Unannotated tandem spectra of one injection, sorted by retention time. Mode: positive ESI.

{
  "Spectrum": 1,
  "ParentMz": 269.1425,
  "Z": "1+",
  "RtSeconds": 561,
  "peakList": [[209.1193,100],[213.0695,54],[237.1145,32],[115.0402,22],[153.0561,19],[181.0513,18],[251.2029,7],[111.0452,5],[191.1086,5],[111.0816,4],[95.0865,4],[219.1036,3],[133.1026,3],[109.1023,3],[149.1342,2],[251.1299,2],[213.1232,2],[135.1186,2]]
}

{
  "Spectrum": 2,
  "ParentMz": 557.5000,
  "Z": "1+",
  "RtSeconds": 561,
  "peakList": [[540.5105,100],[523.4855,27],[522.4783,25],[539.4358,10],[505.5413,6],[279.2533,4],[278.3416,2]]
}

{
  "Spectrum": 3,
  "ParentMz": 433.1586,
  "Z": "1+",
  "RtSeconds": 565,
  "peakList": [[433.1584,100],[244.9999,18],[377.0953,11],[147.1183,9],[321.0318,7],[279.1173,3],[223.0542,3],[98.9853,2],[215.1453,2],[189.1655,2],[161.1341,1],[163.0172,1],[151.0170,1],[226.9890,1],[133.1025,1],[159.0819,1],[91.0552,1],[181.0279,1]]
}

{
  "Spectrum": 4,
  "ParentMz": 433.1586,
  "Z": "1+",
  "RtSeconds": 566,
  "peakList": [[377.0684,100],[321.0306,37],[279.0926,32],[245.0209,14],[215.1254,12],[335.1964,9],[223.0371,9],[377.7021,5],[388.2131,4],[415.2589,3],[322.9275,3],[227.0521,2],[159.1133,2],[271.1931,2]]
}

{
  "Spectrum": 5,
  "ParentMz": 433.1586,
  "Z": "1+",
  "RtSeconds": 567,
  "peakList": [[377.1078,100],[321.0244,41],[279.1273,33],[244.9846,11],[215.1777,11],[223.0427,10],[335.2740,8],[159.1234,3],[388.2554,3],[415.3847,3],[271.2936,3]]
}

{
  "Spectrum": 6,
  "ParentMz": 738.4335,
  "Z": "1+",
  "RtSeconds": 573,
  "peakList": [[461.1503,100],[278.1854,63],[261.1600,27],[243.2282,9],[721.2739,8],[675.2190,3],[163.1191,3],[589.2188,3],[278.8295,2],[535.3354,2],[267.1485,2]]
}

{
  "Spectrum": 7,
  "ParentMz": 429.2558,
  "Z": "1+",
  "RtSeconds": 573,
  "peakList": [[219.1400,100],[359.0313,60],[98.9852,59],[208.9553,22],[149.0465,20],[341.0204,18],[384.1492,10],[167.0569,8],[174.1504,8],[330.3153,6],[175.1155,5],[369.1147,4],[411.2419,4],[401.1446,4],[143.0633,3],[361.4359,3],[205.1131,3],[171.8302,3]]
}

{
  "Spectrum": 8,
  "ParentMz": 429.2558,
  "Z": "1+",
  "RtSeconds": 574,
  "peakList": [[318.9192,100],[341.0546,76],[219.1219,64],[411.3694,18],[208.9025,9],[211.0540,7],[412.3228,6],[383.4427,5],[387.4522,5],[369.4237,4],[420.8933,4],[319.9639,4],[193.0942,4],[366.3464,4],[279.0465,4],[318.2593,3],[358.9645,3],[174.0840,3]]
}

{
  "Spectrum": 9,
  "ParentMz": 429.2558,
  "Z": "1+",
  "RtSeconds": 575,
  "peakList": [[219.1254,100],[341.0725,58],[318.9479,39],[411.2987,26],[397.2657,11],[383.2479,11],[412.5005,9],[359.1631,5],[208.9286,5],[410.3548,5],[393.3731,4],[420.2359,3],[384.3791,3],[211.0836,3],[401.2689,3],[394.4481,3],[366.3130,3],[193.2099,2]]
}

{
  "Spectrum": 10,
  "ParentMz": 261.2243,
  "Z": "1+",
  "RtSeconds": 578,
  "peakList": [[243.2029,100],[163.1205,16],[149.0941,12],[135.0583,8],[177.1409,8],[161.1078,7],[173.1143,7],[187.1281,6],[147.1017,6],[233.2665,5],[159.0997,5],[175.2284,4],[121.1628,4],[145.0433,3],[153.1276,3],[133.1129,2],[215.1695,2],[201.1999,2]]
}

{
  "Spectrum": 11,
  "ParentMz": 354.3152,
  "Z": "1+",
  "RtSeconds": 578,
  "peakList": [[309.2431,100],[103.1106,64],[337.1965,48],[175.1000,21],[209.1387,21],[336.1251,18],[334.1898,8],[282.2870,7],[311.2529,7],[271.0000,7],[266.2604,7],[291.1187,7],[276.2718,7],[284.1821,5],[170.1356,5],[295.2513,5],[244.1094,4],[298.1986,4]]
}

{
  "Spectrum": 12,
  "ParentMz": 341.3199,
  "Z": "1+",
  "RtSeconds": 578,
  "peakList": [[278.2507,100],[228.2686,52],[304.8567,48],[203.2019,42],[96.9386,42],[274.1584,42],[154.0279,40]]
}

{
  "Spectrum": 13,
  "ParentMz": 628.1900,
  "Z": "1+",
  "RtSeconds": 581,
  "peakList": [[611.1631,100],[555.1003,51],[423.0044,13],[499.0369,3]]
}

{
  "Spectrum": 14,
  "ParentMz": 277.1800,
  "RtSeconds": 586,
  "peakList": [[99.1250,100],[245.1076,99],[113.0492,89]]
}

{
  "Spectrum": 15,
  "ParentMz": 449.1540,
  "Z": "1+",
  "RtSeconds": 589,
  "peakList": [[393.1048,100],[392.1806,14],[354.1856,9],[431.3215,4],[391.2384,4],[355.2154,2],[432.3429,2]]
}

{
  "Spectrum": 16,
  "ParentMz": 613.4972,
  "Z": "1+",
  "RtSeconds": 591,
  "peakList": [[318.2204,100],[557.2253,17],[358.1409,11],[595.5386,7],[577.5134,5],[319.3044,4],[357.1889,4],[613.5016,4],[581.3300,4],[556.2944,3],[356.1717,3],[558.1978,3],[359.1803,3],[536.3560,2],[339.3985,2],[593.5227,2],[554.3162,2],[605.6189,2]]
}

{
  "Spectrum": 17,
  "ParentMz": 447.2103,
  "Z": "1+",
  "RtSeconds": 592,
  "peakList": [[391.1282,100],[353.1753,62],[447.2044,12],[335.0543,3],[297.1123,3]]
}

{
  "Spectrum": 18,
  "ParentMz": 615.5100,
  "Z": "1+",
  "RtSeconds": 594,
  "peakList": [[598.3470,100],[597.3603,94],[319.3077,50],[318.2420,46],[320.2841,44],[599.2990,20],[607.2647,19],[557.4810,14],[393.0821,13],[579.7971,13],[583.3319,13],[489.2911,12],[559.2393,12],[527.7032,11],[417.3048,10],[456.4641,8],[580.5033,8],[358.1787,8]]
}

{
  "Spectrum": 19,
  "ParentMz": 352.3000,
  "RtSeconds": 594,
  "peakList": [[352.3004,100],[169.1353,46],[223.1462,37],[172.0288,36],[304.2617,30],[170.0129,25],[200.0602,22],[316.2007,22],[158.0130,20],[334.2469,19],[282.1583,18],[338.3541,16],[97.9045,16],[193.9132,15],[231.8833,15],[142.8178,15],[239.0639,14]]
}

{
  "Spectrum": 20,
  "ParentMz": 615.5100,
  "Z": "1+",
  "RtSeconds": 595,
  "peakList": [[597.3834,100],[598.3534,66],[320.2668,53],[319.2917,40],[318.3600,33],[599.4683,30],[579.5056,26],[559.1429,19],[489.1747,17],[607.6298,17],[557.2280,16],[560.2543,16],[583.3953,15],[541.4519,13],[499.6602,12],[572.3724,12],[338.2329,11],[577.6367,11]]
}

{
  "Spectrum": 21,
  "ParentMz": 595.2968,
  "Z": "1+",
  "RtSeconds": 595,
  "peakList": [[481.1796,100],[451.1698,17],[539.2350,9],[425.1143,7],[108.0457,6],[316.2297,5],[395.1042,4],[387.1993,4],[502.1107,4],[369.1889,4],[449.2019,3],[136.8635,2],[458.1410,2]]
}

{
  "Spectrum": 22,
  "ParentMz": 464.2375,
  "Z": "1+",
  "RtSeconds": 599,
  "peakList": [[435.1845,100],[447.3185,66],[408.1724,60],[446.2725,31],[407.0110,22],[258.0897,17],[419.2553,16],[229.0354,8],[433.1578,7],[401.3792,5],[409.1867,5],[404.2923,5],[379.0465,4],[432.0605,4],[194.0639,4],[434.2908,4],[345.2550,4],[314.2993,4]]
}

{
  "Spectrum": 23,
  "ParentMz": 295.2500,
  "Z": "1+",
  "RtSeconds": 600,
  "peakList": [[277.1985,100],[278.1631,77],[260.1685,66],[259.1961,25],[276.2151,21],[197.1421,17],[242.1576,14],[196.1264,11],[241.1969,5],[180.1168,5],[156.1103,4],[176.1481,4],[218.1811,4],[157.1362,3],[175.1561,3],[161.0594,3],[162.1262,3],[179.0327,3]]
}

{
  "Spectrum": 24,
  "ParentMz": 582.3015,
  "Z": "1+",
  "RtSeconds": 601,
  "peakList": [[481.1798,100],[395.1059,58],[451.1693,55],[425.1166,44],[387.1971,18],[195.0438,14],[331.1339,14],[433.1589,12],[369.1864,9],[377.0956,8],[165.0329,6],[245.0004,4],[339.0427,4],[313.1226,3],[231.0793,3]]
}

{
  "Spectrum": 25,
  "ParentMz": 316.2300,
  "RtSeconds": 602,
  "peakList": [[298.3268,100],[307.2154,49],[299.2638,36],[271.2023,32],[297.6724,17],[260.1465,15],[281.1846,10],[256.1916,10],[244.2410,8],[257.2375,7],[287.9012,7],[188.1076,6],[106.1045,5],[220.1281,5],[258.1774,4],[270.1055,4],[272.1547,4],[162.1704,3]]
}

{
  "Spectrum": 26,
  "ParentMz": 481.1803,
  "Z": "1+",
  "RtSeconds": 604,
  "peakList": [[451.2159,100],[425.1844,69],[395.1491,24],[452.1964,3],[387.2716,3],[369.2088,3],[433.1931,3]]
}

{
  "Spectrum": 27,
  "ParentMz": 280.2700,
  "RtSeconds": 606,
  "peakList": [[280.2672,100],[263.2404,37],[245.2294,25],[109.1026,5],[95.0867,5],[135.1183,4],[123.1183,4],[151.1498,4],[149.1342,3],[114.0926,3],[142.1241,3],[121.1025,3],[221.2288,3],[163.1500,3],[128.1084,3],[165.1658,3],[147.1184,3],[170.1558,3]]
}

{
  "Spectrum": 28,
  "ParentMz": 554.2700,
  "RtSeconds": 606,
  "peakList": [[423.0038,100],[239.0505,38],[453.1487,29],[499.0344,28],[209.0586,19],[337.0291,17],[509.2112,16],[342.0378,14],[276.2102,14],[535.6813,14],[217.0681,13],[108.9830,12],[222.0241,12],[106.0058,10]]
}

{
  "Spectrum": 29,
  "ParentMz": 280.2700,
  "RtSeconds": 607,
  "peakList": [[263.2668,100],[245.2226,39],[262.2690,11],[244.2466,4],[165.1977,4],[184.1613,3],[179.1622,3],[156.1228,3],[198.2243,2],[149.1649,2],[224.2234,2],[142.0904,2],[210.1631,2]]
}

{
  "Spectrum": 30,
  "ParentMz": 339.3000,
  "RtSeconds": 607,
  "peakList": [[249.1875,100],[275.0702,77],[157.1353,56],[321.0309,41],[279.1620,27],[165.0324,26],[251.0928,23],[140.1095,20],[115.0393,18],[267.1989,18],[307.1549,16],[251.1326,16],[257.0609,15],[321.2437,15],[109.1021,14],[95.0867,13],[221.1914,12],[307.1939,12]]
}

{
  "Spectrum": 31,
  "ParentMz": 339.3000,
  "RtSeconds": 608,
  "peakList": [[294.2519,100],[321.2140,77],[307.2458,34],[267.2425,28],[322.2131,27],[283.1442,18],[275.0663,14],[279.2185,11],[255.0736,11],[249.2236,9],[303.2133,8],[293.2451,8],[276.2723,7],[157.0761,6],[223.2157,4],[251.2194,4],[285.2257,3],[280.3247,3]]
}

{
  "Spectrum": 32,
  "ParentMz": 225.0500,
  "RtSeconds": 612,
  "peakList": [[105.0345,100],[209.0307,66],[197.0981,58],[211.0111,47],[147.0456,36],[165.0558,24],[179.1796,21],[109.1023,18],[197.1334,18],[95.0865,17],[207.1178,17],[165.0705,16],[123.1178,16],[168.9835,11],[189.1656,11],[111.0811,11],[220.1163,10],[195.2361,10]]
}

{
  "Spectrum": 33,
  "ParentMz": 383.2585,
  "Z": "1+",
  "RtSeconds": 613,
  "peakList": [[365.3013,100],[296.3148,45],[278.3048,24],[351.3148,22],[366.2658,19],[337.3786,17],[347.3564,14],[327.2614,13],[281.2771,13],[323.3001,12],[355.2917,11],[251.2082,9],[338.2542,9],[267.2758,9],[362.7375,7],[297.3676,6],[309.2178,6],[320.3789,6]]
}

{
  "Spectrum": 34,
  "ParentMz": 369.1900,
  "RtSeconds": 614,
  "peakList": [[313.1230,100],[369.1866,14],[257.0600,10],[327.0815,5],[175.0171,3],[227.0489,2]]
}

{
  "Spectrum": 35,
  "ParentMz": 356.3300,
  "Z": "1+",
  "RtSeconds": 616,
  "peakList": [[339.2003,100],[338.2232,65],[268.1034,51],[311.2152,42],[293.2633,33],[296.1826,22],[266.9632,19],[270.1542,18],[324.2755,16],[300.9786,12],[295.2152,10],[269.1117,10],[266.3073,9],[294.3562,9],[320.6913,8],[313.1671,8],[300.1902,8],[255.1734,8]]
}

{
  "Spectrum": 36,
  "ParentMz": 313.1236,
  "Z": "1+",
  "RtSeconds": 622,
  "peakList": [[257.0360,100],[83.0892,55],[175.0052,25],[227.0257,8],[295.2655,6],[283.1912,4],[231.0016,4],[296.3100,4]]
}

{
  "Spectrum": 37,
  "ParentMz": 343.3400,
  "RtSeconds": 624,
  "peakList": [[240.2344,100],[313.0091,94],[325.2168,85],[325.0420,57],[267.0266,50],[303.0835,49],[188.1395,43],[150.8509,42],[243.1017,42],[228.1246,39],[140.8829,39],[96.8843,38],[255.0640,37],[266.1077,36],[131.8881,34],[111.9660,34]]
}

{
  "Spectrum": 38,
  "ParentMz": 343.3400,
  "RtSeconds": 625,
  "peakList": [[325.2139,100],[280.1936,99],[326.2271,44],[311.1824,43],[298.2348,39],[313.0367,37],[243.1649,27],[296.2695,23],[240.2621,20],[172.2025,20],[271.2545,17],[299.2154,15],[307.0844,14],[334.0036,13],[185.0959,12],[231.1874,12],[280.9853,11],[297.1826,11]]
}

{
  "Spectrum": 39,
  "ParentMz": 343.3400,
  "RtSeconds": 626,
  "peakList": [[325.1975,100],[243.1288,38],[172.1457,36],[298.2422,32],[296.2331,25],[326.2144,20],[240.1462,19],[313.0909,17],[301.1355,14],[311.2319,12],[271.2642,11],[283.2484,11],[299.0426,9],[287.1156,8],[308.3438,8],[315.1217,8],[281.3334,7],[302.0734,6]]
}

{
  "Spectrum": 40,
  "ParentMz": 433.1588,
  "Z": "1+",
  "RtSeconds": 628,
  "peakList": [[433.1590,100],[245.0002,17],[377.0958,11],[147.1185,9],[321.0323,7],[98.9854,6],[223.0546,3],[279.1176,3],[215.1455,2],[189.1660,2],[151.0171,1],[161.1343,1],[210.9525,1],[163.0176,1],[226.9890,1],[208.9556,1],[133.1026,1],[91.0553,1]]
}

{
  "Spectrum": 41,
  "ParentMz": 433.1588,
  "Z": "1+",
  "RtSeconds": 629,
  "peakList": [[377.1023,100],[321.0029,52],[279.1120,35],[433.1579,21],[244.9607,16],[223.0054,13],[215.0885,12],[322.9246,8],[335.0901,8],[388.1772,5],[415.2814,5],[159.0899,3],[376.4373,3],[187.1395,2],[401.2055,2],[226.9806,2],[416.3206,2],[377.9104,2]]
}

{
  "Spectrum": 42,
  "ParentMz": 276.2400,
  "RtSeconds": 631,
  "peakList": [[259.2082,100],[241.1975,32],[175.1498,26],[161.1341,23],[217.1973,15],[149.1339,11],[231.2129,11],[147.1183,10],[135.1182,9],[163.1497,9],[121.1023,7],[258.2242,5],[119.0867,5],[133.1026,4],[185.1347,4],[173.1345,4],[171.1185,3],[189.1296,3]]
}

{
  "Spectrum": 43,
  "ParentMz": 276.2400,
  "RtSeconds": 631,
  "peakList": [[259.2191,100],[241.1992,20],[258.2341,13],[161.1522,7],[175.1961,6],[149.1157,3],[231.2049,3]]
}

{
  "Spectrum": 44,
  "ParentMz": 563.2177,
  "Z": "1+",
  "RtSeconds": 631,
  "peakList": [[195.0378,100],[451.1690,91],[266.1389,73],[113.0974,72],[320.2585,47],[233.2820,39],[248.3116,34],[123.8899,31],[98.0882,30],[109.1020,28],[94.9755,26],[404.4784,25],[160.8629,25]]
}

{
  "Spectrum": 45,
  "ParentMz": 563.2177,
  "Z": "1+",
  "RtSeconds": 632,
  "peakList": [[195.0628,100],[451.3029,64],[545.3972,34],[503.2021,31],[531.3871,20],[546.3553,19],[504.1463,18],[507.3107,16],[505.3572,15],[478.2637,13],[465.1700,10],[551.6556,8],[325.2132,8],[344.1982,8],[116.9473,7],[529.3788,7],[527.5686,6],[397.3717,6]]
}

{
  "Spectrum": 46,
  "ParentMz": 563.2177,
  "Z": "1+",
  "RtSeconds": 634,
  "peakList": [[195.0197,100],[451.1557,82],[545.2865,81],[546.3073,33],[531.2743,31],[507.1302,20],[478.2928,18],[490.3020,18],[504.3034,14],[528.4470,13],[369.1977,12],[469.0883,10],[553.4559,10],[505.3850,9],[441.3448,9],[554.7806,7],[382.1735,7],[438.2489,6]]
}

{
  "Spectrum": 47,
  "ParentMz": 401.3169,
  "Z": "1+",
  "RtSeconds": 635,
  "peakList": [[383.2668,100],[355.2427,52],[356.6605,27],[392.9962,20],[369.2427,18],[316.3443,17],[370.2632,14],[311.1081,11],[341.2650,11],[359.3646,10],[316.9945,10],[343.3413,9],[285.3057,9],[325.2217,8],[287.2261,7],[333.2697,7],[301.2383,7],[295.2436,7]]
}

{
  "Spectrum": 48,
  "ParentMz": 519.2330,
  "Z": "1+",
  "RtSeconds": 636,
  "peakList": [[519.2324,100],[463.1691,47],[233.0961,39],[369.1864,13],[313.1229,4],[203.0850,3],[387.1971,3],[331.1341,2],[181.0279,2],[283.1124,2],[151.0531,1],[251.1073,1],[407.1075,1]]
}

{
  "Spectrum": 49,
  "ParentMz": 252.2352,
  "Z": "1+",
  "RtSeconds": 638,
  "peakList": [[235.2596,100],[217.2334,37],[234.1854,32],[216.2419,12],[196.1624,11],[136.9685,9],[209.0935,8],[193.2231,8],[220.1741,7],[192.2274,6],[176.0736,5],[113.1425,5],[149.1395,4],[128.1325,4],[210.2077,3],[99.1289,3],[211.1057,3],[122.1058,3]]
}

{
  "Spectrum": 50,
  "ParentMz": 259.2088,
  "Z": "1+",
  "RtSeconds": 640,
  "peakList": [[241.1741,100],[175.1535,35],[231.2635,23],[161.1324,10],[189.1429,9],[185.1671,6],[171.1265,5],[159.1116,5],[145.1451,4],[203.1223,4],[217.1790,3],[173.1644,3],[242.0676,3],[157.1292,2],[147.1401,2],[199.1664,2],[215.1949,2]]
}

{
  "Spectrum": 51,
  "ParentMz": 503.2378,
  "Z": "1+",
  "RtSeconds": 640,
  "peakList": [[353.1910,100],[165.0329,61],[315.1389,44],[503.2371,34],[133.0427,18],[297.1281,14],[371.2018,11],[447.1741,10],[241.0649,9],[151.0534,8],[147.1184,4],[231.0802,4],[175.0171,3],[259.0755,3]]
}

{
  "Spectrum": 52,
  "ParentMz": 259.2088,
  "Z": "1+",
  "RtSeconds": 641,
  "peakList": [[241.1709,100],[175.1294,38],[231.1809,23],[161.1384,10],[189.1226,9],[171.1688,7],[185.1381,5],[159.0857,5],[145.0702,4],[173.0543,4],[199.0826,4],[203.2000,3],[157.1270,3],[147.1390,3],[177.0762,2]]
}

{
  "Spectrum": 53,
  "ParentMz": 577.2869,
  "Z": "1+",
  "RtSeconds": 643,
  "peakList": [[519.2866,100],[521.1719,47],[545.1813,44],[559.2973,9],[568.9789,5],[465.3524,4],[560.4169,3],[535.9349,3],[519.8948,2],[513.3803,2],[517.0346,2],[546.3724,2],[549.7654,2]]
}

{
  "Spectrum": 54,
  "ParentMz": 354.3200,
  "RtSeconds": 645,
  "peakList": [[103.0764,100],[285.0104,8],[119.0715,6],[318.2423,5],[282.2161,4],[163.1343,4],[155.8605,4],[172.0458,3],[90.0988,3],[112.0987,3],[254.8586,3],[210.7886,3],[103.9131,3]]
}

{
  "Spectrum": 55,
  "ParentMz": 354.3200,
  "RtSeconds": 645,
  "peakList": [[103.0361,100],[336.1829,63],[337.2744,58],[175.1487,39],[309.2468,28],[267.1235,21],[322.2768,14],[318.3483,11],[280.2041,5],[296.2736,5],[286.7366,5],[266.1605,5],[298.1972,5],[308.3305,5],[242.1266,4],[310.2187,4],[212.0826,4],[312.1743,4]]
}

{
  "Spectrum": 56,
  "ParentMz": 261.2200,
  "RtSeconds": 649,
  "peakList": [[243.1836,100],[163.0821,15],[149.1088,10],[177.1851,8],[161.1134,8],[135.0916,8],[173.0673,6],[187.0853,6],[121.0288,6],[181.0478,5],[147.0727,5],[159.1470,4],[233.2057,4],[175.1327,4],[189.1790,3],[165.0960,3],[215.1076,3],[145.0977,3]]
}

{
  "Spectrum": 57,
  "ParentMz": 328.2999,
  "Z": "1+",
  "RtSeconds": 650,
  "peakList": [[311.2670,100],[253.0910,46],[250.9719,38],[310.3273,29],[252.1276,23],[292.2920,17],[254.2157,15],[175.0262,11],[319.3148,8],[296.2199,8],[177.1109,7],[284.1492,5],[239.2562,5],[297.2212,5],[282.3421,4],[265.2028,4],[271.9489,4],[312.0612,4]]
}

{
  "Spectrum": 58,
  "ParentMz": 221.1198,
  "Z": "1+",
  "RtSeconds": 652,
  "peakList": [[203.2126,100],[165.0584,91],[193.1402,56],[179.1286,35],[153.0462,29],[163.0746,21],[143.0341,11],[124.0878,8],[185.1733,7],[133.1315,6],[159.1303,6],[149.0899,6],[123.1534,6],[175.1057,5],[138.1610,5],[125.0641,4],[197.1701,4],[189.0760,3]]
}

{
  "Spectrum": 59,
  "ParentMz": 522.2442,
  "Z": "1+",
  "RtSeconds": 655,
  "peakList": [[393.0906,100],[477.1849,97],[421.1216,71],[449.1537,17],[337.0267,8]]
}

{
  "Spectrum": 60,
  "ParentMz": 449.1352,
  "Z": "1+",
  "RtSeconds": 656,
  "peakList": [[449.1356,100],[99.0275,22],[260.9776,11],[197.0053,8],[147.1185,7],[393.0680,7],[369.1688,4],[337.0041,3],[181.0101,3],[257.0426,2],[178.9945,2],[417.1485,2],[313.1054,2],[337.0370,2],[166.9947,1],[98.9854,1],[242.9664,1],[223.0542,1]]
}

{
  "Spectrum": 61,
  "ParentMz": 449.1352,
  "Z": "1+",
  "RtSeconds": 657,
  "peakList": [[393.0818,100],[337.0080,16],[369.1762,13],[196.9620,12],[99.0117,9],[335.1861,6],[417.1876,5],[313.1024,5],[257.0034,5],[238.9497,4],[242.9627,4],[261.0058,4],[279.1265,3],[223.0241,2],[393.8538,2]]
}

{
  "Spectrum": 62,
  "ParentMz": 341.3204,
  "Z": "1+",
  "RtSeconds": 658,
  "peakList": [[223.1714,100],[95.0866,76],[187.1498,64],[121.1024,55],[249.2240,51],[137.0974,49],[151.1133,48],[109.1023,43],[277.2191,37],[109.0660,36],[205.1606,36],[107.0866,34],[152.1212,31],[138.1054,30],[341.3185,30],[93.0707,30],[114.0928,30],[165.1290,30]]
}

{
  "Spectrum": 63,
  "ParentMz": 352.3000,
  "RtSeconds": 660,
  "peakList": [[334.1935,100],[335.2691,67],[317.2121,24],[292.1524,23],[294.2601,23],[307.2354,21],[316.2813,19],[320.2311,19],[306.2802,13],[278.2408,12],[296.1614,12],[289.0952,12],[280.2146,9],[319.2705,8],[282.2015,8],[258.1539,7],[310.3877,7],[288.3508,7]]
}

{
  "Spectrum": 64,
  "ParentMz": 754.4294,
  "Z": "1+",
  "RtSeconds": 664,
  "peakList": [[278.2308,100],[477.2716,60],[261.1639,24],[243.2092,10],[736.4241,8],[421.1390,3],[695.7137,2],[746.1238,2],[710.5916,2]]
}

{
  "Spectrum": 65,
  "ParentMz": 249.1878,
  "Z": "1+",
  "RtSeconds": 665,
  "peakList": [[231.2212,100],[217.1377,29],[203.2413,26],[189.1505,26],[193.1100,22],[207.1490,21],[232.2411,17],[151.1327,13],[167.1764,11],[175.2046,10],[221.1620,10],[165.1741,10],[161.1333,9],[147.0948,9],[135.1442,9],[153.1401,8],[214.2462,7],[163.2130,7]]
}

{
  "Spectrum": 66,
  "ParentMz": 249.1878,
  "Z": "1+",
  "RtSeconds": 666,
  "peakList": [[231.1776,100],[203.1662,34],[217.0648,27],[232.2549,22],[193.1501,19],[221.2525,18],[189.1782,16],[207.1820,12],[135.1125,12],[151.1711,11],[153.1475,10],[133.0344,9],[175.1182,8],[176.0891,7],[179.2038,7],[119.1602,6],[165.0985,6],[149.1470,5]]
}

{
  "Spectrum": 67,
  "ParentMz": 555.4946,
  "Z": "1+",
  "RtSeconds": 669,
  "peakList": [[538.5476,100],[521.5194,27],[520.5034,19],[503.5334,7],[278.2839,4],[539.5074,2],[537.6261,2]]
}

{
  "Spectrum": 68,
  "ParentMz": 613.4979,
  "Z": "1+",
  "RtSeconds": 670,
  "peakList": [[318.2672,100],[557.2632,39],[596.2451,35],[357.1195,28],[358.0650,28],[595.3215,21],[356.0853,18],[556.2351,16],[569.7007,10],[568.2892,9],[354.9698,9],[597.3188,9],[359.0297,8],[553.2778,7],[555.4771,7],[581.7921,6],[600.0109,5],[369.2306,5]]
}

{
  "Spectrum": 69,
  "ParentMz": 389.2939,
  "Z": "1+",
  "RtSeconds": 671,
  "peakList": [[371.2809,100],[372.2841,36],[269.0896,20],[326.2258,19],[344.3086,19],[343.3233,17],[333.2451,12],[329.1623,12],[357.1646,10],[297.3506,8],[380.7281,7],[345.2922,7],[353.3110,7],[279.2209,6],[300.8985,6],[233.2784,5],[373.3110,4],[325.3738,4]]
}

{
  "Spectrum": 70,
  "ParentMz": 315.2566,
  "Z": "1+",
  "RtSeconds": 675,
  "peakList": [[297.2188,100],[269.2349,73],[270.2941,44],[187.1311,11],[243.1313,10],[273.3057,9],[259.1700,7],[283.2243,7],[241.2709,6],[271.2697,6],[298.2746,5],[189.0774,5],[279.3443,5],[285.2143,5],[181.1180,4],[272.2297,3],[245.1278,3],[227.1344,2]]
}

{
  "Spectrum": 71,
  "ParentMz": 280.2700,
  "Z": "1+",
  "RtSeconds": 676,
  "peakList": [[280.2667,100],[263.2399,75],[245.2291,56],[95.0866,17],[109.1024,16],[123.1181,11],[149.1340,9],[165.1655,9],[135.1182,8],[161.1342,8],[114.0926,8],[97.1023,8],[147.1184,8],[128.1084,8],[179.1814,8],[163.1499,8],[133.1026,8],[121.1025,7]]
}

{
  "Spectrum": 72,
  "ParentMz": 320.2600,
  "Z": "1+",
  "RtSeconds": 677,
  "peakList": [[303.2285,100],[302.2195,62],[301.3737,21],[285.1389,20],[190.9330,18],[191.9924,14],[304.0254,13],[197.0391,10],[221.2422,8],[311.1536,8],[178.1834,8],[284.1935,7],[275.1790,7],[292.2621,7],[201.1007,6],[277.8160,5],[286.3209,5],[235.2920,5]]
}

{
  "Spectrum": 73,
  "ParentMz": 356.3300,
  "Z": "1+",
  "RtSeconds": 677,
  "peakList": [[286.0125,100],[285.0141,30],[287.0118,29],[353.9404,20],[272.7279,20],[135.9850,20],[121.9170,20],[251.7210,19],[266.1479,19],[94.0700,18],[356.3286,17]]
}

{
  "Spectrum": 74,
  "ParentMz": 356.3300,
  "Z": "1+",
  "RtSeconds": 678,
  "peakList": [[338.3224,100],[339.1750,86],[324.1312,39],[268.0934,37],[274.2415,35],[311.2405,31],[269.0508,24],[296.2194,22],[310.3170,19],[266.2556,18],[293.2122,12],[326.1884,12],[216.2262,11],[256.2720,10],[340.1771,10],[314.7597,9],[341.2390,9],[242.0957,9]]
}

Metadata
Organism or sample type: Mus musculus
MS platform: LTQ Orbitrap Velos
Preparation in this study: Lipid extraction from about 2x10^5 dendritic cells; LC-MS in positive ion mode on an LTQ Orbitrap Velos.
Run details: treatment: untreated; material: dendritic cells; time: 0 h; method: lipidomics, positive mode, LTQ Orbitrap Velos
Dataset: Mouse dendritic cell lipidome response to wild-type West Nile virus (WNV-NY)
